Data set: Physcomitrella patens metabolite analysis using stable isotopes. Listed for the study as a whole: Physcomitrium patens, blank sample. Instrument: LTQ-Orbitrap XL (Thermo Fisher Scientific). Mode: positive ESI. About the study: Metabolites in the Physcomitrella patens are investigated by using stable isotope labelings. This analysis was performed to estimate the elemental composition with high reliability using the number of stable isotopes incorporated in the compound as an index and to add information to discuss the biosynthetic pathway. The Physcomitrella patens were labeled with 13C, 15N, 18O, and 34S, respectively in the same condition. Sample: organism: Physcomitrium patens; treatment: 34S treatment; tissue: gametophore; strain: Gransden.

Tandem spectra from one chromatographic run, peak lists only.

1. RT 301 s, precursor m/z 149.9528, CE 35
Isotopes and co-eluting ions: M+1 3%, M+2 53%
Mass  Abundance
105.926  100
126.775  5

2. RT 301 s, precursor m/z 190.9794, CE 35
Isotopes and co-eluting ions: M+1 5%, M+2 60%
Mass  Abundance
149.878  100
167.765  1

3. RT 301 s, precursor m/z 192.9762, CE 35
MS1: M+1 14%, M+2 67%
Mass  Abundance
152.059  100
169.793  1

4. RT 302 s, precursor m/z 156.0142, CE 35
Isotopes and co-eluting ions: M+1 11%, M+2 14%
Mass  Abundance
109.960  100
111.957  1
128.018  5

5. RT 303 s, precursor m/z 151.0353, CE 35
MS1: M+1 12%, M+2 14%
Mass  Abundance
105.932  12
107.930  6
109.997  100
110.995  11
127.949  5
131.074  1
139.152  1

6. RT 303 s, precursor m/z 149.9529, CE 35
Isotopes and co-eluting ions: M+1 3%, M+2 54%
Mass  Abundance
105.944  100
126.766  4

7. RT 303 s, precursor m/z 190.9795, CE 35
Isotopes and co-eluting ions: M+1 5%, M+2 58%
Mass  Abundance
150.056  100
167.740  1

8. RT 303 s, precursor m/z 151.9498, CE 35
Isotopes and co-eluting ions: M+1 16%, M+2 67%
Mass  Abundance
107.989  100
109.979  44
110.989  96
128.037  3
129.003  5
131.041  10
139.866  5

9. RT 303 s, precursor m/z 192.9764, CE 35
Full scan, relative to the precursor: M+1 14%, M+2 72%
Mass  Abundance
151.965  100
169.846  1

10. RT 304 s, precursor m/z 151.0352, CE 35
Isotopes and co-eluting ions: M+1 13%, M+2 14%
Mass  Abundance
105.963  14
107.971  8
109.988  100
110.963  12
127.983  6
131.104  1
132.977  2
139.044  1

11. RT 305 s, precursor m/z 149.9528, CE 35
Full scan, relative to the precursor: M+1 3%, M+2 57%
Mass  Abundance
105.925  100
126.849  4

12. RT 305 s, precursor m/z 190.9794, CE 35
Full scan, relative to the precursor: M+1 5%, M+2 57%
Mass  Abundance
149.966  100
167.774  1

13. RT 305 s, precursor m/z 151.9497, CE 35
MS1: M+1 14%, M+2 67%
Mass  Abundance
106.009  1
107.899  100
110.022  48
110.994  82
127.980  3
128.898  5
131.091  9

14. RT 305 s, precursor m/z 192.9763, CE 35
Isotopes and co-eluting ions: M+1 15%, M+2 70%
Mass  Abundance
151.964  100
169.754  1

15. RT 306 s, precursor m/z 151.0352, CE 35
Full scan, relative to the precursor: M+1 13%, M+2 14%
Mass  Abundance
105.945  18
107.968  10
109.984  100
110.998  12
127.964  5
128.972  1
130.167  2
131.039  1
138.938  2
139.818  1

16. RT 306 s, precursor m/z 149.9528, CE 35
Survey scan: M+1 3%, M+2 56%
Mass  Abundance
105.949  100

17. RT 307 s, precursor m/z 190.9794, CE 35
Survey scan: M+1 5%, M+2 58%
Mass  Abundance
150.055  100

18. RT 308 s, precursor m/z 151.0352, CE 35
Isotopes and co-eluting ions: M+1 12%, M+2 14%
Mass  Abundance
110.016  100
128.067  4

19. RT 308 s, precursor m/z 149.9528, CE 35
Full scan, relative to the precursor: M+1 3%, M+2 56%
Mass  Abundance
105.956  100
126.699  7
132.128  1

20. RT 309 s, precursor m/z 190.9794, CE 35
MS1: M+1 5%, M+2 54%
Mass  Abundance
149.932  100

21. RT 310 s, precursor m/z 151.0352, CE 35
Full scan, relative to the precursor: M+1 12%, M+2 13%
Mass  Abundance
109.959  100
127.896  5

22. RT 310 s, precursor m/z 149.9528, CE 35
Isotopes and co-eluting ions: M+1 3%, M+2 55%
Mass  Abundance
106.051  100
126.650  8
132.050  1

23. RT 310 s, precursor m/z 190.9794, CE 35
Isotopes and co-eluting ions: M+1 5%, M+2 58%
Mass  Abundance
149.932  100

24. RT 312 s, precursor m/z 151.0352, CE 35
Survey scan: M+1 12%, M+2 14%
Mass  Abundance
109.950  100
127.916  5

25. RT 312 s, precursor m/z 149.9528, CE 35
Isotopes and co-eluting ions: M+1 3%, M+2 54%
Mass  Abundance
106.037  100
109.069  1
132.052  2

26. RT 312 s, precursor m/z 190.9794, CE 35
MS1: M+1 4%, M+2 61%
Mass  Abundance
150.030  100
167.769  1

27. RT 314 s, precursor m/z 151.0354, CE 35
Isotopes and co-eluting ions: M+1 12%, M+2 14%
Mass  Abundance
79.060  1
106.946  1
109.942  100
127.930  6
132.981  1

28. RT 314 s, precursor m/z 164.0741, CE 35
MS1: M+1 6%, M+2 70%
Mass  Abundance
102.075  100

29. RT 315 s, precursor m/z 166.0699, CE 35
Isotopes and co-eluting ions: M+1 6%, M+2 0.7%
Mass  Abundance
102.021  100

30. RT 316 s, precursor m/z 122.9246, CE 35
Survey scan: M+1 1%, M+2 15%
Mass  Abundance
69.936  13
71.085  4
82.073  85
95.087  71
102.060  15
105.047  68
110.127  43
113.881  100
118.002  30

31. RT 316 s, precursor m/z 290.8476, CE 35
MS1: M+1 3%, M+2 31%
Mass  Abundance
122.990  3
206.878  100
244.978  1

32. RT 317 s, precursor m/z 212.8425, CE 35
Mass  Abundance
72.056  40
120.017  17
125.908  13
126.917  24
137.993  24
139.106  31
142.887  10
155.967  10
195.230  100
195.910  10

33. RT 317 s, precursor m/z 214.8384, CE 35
Mass  Abundance
112.130  6
127.001  16
157.905  17
169.082  21
172.119  21
186.065  18
187.156  23
197.170  100
198.151  81
200.050  16

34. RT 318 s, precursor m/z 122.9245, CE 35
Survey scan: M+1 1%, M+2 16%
Mass  Abundance
67.051  8
72.102  27
73.011  11
81.022  93
82.097  48
94.949  100
105.044  82
106.047  13
114.100  45
117.937  65

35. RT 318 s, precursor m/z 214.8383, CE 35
Mass  Abundance
121.086  19
131.164  30
142.976  23
173.130  100
185.150  22
186.151  77
187.195  78
195.098  33
197.062  80

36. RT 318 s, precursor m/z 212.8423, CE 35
Mass  Abundance
126.994  33
151.134  30
167.081  32
182.866  10
185.019  16
195.247  100
196.060  4

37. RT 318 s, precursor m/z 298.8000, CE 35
Mass  Abundance
212.887  5
214.831  100

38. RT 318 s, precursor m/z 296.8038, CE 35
Mass  Abundance
212.972  100

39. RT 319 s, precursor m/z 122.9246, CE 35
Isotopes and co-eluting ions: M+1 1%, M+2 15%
Mass  Abundance
81.095  100
82.076  22
90.076  19
93.899  22
94.890  48
99.950  26
114.002  53
118.116  33

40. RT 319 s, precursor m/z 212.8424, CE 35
Mass  Abundance
109.949  7
127.044  25
130.131  7
131.039  13
141.087  6
181.214  19
192.776  20
194.123  8
195.142  100
196.220  51

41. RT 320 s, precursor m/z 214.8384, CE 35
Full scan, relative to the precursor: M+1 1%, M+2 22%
Mass  Abundance
115.876  7
158.072  49
173.014  11
178.126  9
184.196  47
187.112  46
196.227  31
197.089  100
198.186  70
200.053  7

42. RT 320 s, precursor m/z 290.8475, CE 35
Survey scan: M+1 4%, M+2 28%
Mass  Abundance
122.975  3
206.866  100

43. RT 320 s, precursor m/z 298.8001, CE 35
Mass  Abundance
212.928  5
214.841  100

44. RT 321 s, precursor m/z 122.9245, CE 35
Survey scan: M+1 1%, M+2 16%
Mass  Abundance
67.231  30
81.269  67
95.177  100
95.977  23
104.981  77
118.031  72

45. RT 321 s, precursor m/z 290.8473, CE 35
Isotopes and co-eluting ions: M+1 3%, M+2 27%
Mass  Abundance
122.922  3
206.793  100

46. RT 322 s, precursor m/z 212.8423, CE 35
Mass  Abundance
88.040  16
110.093  21
126.916  98
131.144  12
168.015  9
170.159  28
180.818  9
185.200  15
195.169  100
196.136  28

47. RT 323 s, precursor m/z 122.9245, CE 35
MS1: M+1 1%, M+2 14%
Mass  Abundance
78.874  80
84.072  100

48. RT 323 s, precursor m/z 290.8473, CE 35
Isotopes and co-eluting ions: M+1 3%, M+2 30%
Mass  Abundance
122.970  3
206.847  100

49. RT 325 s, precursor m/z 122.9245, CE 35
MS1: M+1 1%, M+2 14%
Mass  Abundance
83.182  61
88.093  100
104.963  74

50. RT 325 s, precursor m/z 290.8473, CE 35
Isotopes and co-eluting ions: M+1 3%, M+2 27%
Mass  Abundance
123.025  3
206.828  100

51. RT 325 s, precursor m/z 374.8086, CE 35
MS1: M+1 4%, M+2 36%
Mass  Abundance
290.725  100
314.853  6
357.016  2

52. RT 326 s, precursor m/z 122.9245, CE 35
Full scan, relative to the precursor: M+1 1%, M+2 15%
Mass  Abundance
118.132  100

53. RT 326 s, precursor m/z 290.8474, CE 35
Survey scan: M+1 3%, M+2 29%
Mass  Abundance
122.948  3
206.866  100

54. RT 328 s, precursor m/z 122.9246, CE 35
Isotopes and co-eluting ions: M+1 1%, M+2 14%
Mass  Abundance
96.956  100
98.810  30
114.116  27

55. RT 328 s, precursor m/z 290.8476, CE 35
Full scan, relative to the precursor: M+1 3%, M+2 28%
Mass  Abundance
122.955  3
206.876  100

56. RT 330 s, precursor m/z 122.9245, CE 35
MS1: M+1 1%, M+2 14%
Mass  Abundance
110.065  100

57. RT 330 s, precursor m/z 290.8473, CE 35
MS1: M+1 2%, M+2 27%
Mass  Abundance
122.957  3
206.832  100

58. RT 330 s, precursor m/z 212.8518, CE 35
Mass  Abundance
127.015  100
195.087  42
196.089  89

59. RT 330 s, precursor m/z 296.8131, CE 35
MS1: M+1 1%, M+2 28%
Mass  Abundance
213.036  100

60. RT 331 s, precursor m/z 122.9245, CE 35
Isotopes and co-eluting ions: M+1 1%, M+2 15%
Mass  Abundance
96.013  100
